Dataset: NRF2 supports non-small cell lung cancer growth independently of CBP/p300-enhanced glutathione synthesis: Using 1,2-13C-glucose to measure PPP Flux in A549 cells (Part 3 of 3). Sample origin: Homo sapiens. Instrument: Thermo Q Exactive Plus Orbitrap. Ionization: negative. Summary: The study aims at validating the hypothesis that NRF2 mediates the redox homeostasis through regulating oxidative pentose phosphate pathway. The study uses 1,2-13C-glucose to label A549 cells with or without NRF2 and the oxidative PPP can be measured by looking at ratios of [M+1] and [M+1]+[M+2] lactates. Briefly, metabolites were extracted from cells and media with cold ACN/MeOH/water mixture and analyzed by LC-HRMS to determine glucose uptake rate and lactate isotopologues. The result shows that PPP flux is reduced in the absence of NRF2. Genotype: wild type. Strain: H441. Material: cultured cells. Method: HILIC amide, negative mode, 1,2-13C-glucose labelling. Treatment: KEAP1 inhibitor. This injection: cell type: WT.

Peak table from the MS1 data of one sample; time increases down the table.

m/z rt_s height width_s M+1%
114.935 311 6.4e5 2 -
321.055 312 3.0e5 2 -
482.962 312 4.7e6 3 -
483.965 312 3.1e6 5 -
484.968 312 1.8e6 4 -
485.972 312 1.5e6 3 -
486.975 312 1.2e6 3 20
154.974 312 7.5e5 13 -
96.959 312 4.9e5 5 -
407.009 312 4.2e5 6 33
158.924 312 3.1e5 8 -
89.023 313 3.2e6 3 -
134.046 313 2.4e6 1 -
88.039 313 2.2e6 6 -
91.030 313 1.5e6 3 -
403.999 313 1.2e6 6 -
405.002 313 7.5e5 6 -
406.005 313 5.8e5 5 -
425.081 313 1.8e6 3 19
130.086 313 1.1e6 12 -
67.906 314 1.2e6 1 -
554.124 314 4.1e5 2 -
198.061 314 3.3e5 3 -
174.946 314 3.4e6 2 -
134.046 314 2.2e6 1 -
184.985 314 2.2e6 5 6
277.024 314 1.9e6 10 -
186.992 314 1.6e6 10 -
396.602 314 1.4e6 2 30
633.128 314 9.1e5 3 -
156.981 314 8.8e5 11 -
306.567 314 6.9e5 2 35
173.957 314 6.2e5 2 15
232.979 314 4.9e5 2 -
195.050 314 2.4e6 3 -
154.947 314 1.1e6 2 -
272.089 314 1.0e6 2 16
304.061 314 8.8e5 2 -
196.054 314 8.3e5 3 -
221.030 314 6.7e5 2 -
